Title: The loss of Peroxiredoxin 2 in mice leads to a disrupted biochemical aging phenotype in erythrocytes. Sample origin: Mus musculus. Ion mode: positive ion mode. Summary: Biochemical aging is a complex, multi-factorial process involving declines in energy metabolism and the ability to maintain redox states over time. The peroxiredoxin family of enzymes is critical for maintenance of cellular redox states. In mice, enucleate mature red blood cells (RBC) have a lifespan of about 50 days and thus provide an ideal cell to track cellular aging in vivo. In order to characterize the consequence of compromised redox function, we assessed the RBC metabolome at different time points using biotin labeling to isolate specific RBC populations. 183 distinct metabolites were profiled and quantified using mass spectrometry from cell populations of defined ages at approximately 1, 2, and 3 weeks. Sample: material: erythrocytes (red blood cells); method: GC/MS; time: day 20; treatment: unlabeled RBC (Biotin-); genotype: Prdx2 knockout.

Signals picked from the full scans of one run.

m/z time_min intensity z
72.1 8.13 3.2e5 -
155.0 8.15 5.2e5 -
156.1 8.16 5.8e6 1
73.0 8.16 4.7e6 -
147.1 8.16 1.6e6 1
230.1 8.16 6.0e5 1
258.2 8.16 5.3e5 1
155.6 8.16 1.1e6 -
72.1 8.16 3.5e5 -
73.0 8.39 6.9e5 -
115.1 8.39 3.2e5 1
73.0 8.77 7.1e5 -
142.2 8.80 4.8e5 -
70.1 8.80 3.1e5 -
246.2 8.83 3.0e6 1
73.0 8.83 2.8e6 1
147.1 8.83 1.2e6 1
128.1 8.83 1.1e6 -
156.2 8.83 3.7e5 -
230.2 8.83 3.2e5 1
245.4 8.83 3.1e5 -
92.1 9.30 2.9e6 1
91.1 9.30 2.3e6 -
218.2 9.30 5.7e5 1
277.2 9.36 2.8e6 1
292.3 9.36 1.3e6 1
221.1 9.36 5.2e5 1
72.3 9.36 4.5e5 -
276.3 9.36 3.3e5 -
73.0 9.36 3.9e6 1
57.1 9.36 6.5e5 1
221.3 9.36 4.9e5 1
73.0 9.57 1.2e6 1
147.1 9.57 5.9e5 -
227.2 9.57 5.4e5 1
203.2 9.57 3.4e5 -
73.0 9.73 2.5e7 1
117.0 9.73 1.9e7 1
271.2 9.73 1.8e7 1
75.0 9.73 1.6e7 1
129.0 9.73 7.2e6 1
132.1 9.73 4.2e6 -
145.1 9.73 4.1e6 1
131.1 9.73 3.4e6 -
69.1 9.73 1.8e6 -
133.1 9.73 9.4e5 -
227.2 9.73 8.9e5 1
201.2 9.73 8.7e5 1
61.1 9.73 8.3e5 1
56.1 9.73 7.6e5 -
143.1 9.73 7.3e5 -
95.1 9.73 6.6e5 -
128.1 9.73 6.6e5 -
67.1 9.73 6.4e5 -
71.1 9.73 5.7e5 -
83.1 9.73 5.6e5 -
81.1 9.73 5.6e5 -
243.2 9.73 5.2e5 1
98.1 9.73 4.9e5 -
59.1 9.73 4.8e5 -
144.2 9.73 4.5e5 -
268.2 9.73 4.5e5 -
159.2 9.73 4.0e5 1
185.1 9.73 3.9e5 -
134.1 9.73 3.8e5 -
84.1 9.73 3.6e5 -
105.0 9.73 3.4e5 -
68.1 9.73 3.2e5 -
55.1 9.73 4.8e6 -
72.1 9.73 2.3e6 -
57.1 9.73 1.2e6 -
269.8 9.73 7.0e5 -
97.1 9.73 5.9e5 -
187.2 9.73 4.9e5 1
114.9 9.73 4.6e5 -
70.1 9.73 4.6e5 -
58.1 9.73 3.6e5 -
171.2 9.73 3.3e5 -
54.1 9.73 3.1e5 -
299.1 9.75 6.2e5 1
357.1 9.75 3.3e5 1
253.1 9.84 8.7e5 1
331.1 9.84 3.4e5 -
245.2 9.85 4.2e5 -
73.0 9.85 2.0e6 -
156.1 9.85 1.6e6 1
155.2 9.85 1.0e6 -
75.1 9.85 6.6e5 1
147.1 9.85 5.0e5 -
72.3 9.85 4.1e5 -
74.1 9.85 3.2e5 -
225.2 10.03 8.6e5 -
300.1 10.03 8.5e5 -
299.1 10.03 7.2e5 -
357.2 10.03 4.4e5 -
146.0 10.03 4.1e5 -
224.3 10.03 3.9e5 -
387.1 10.03 3.2e5 1
73.0 10.04 1.7e7 1
218.1 10.04 1.5e7 1
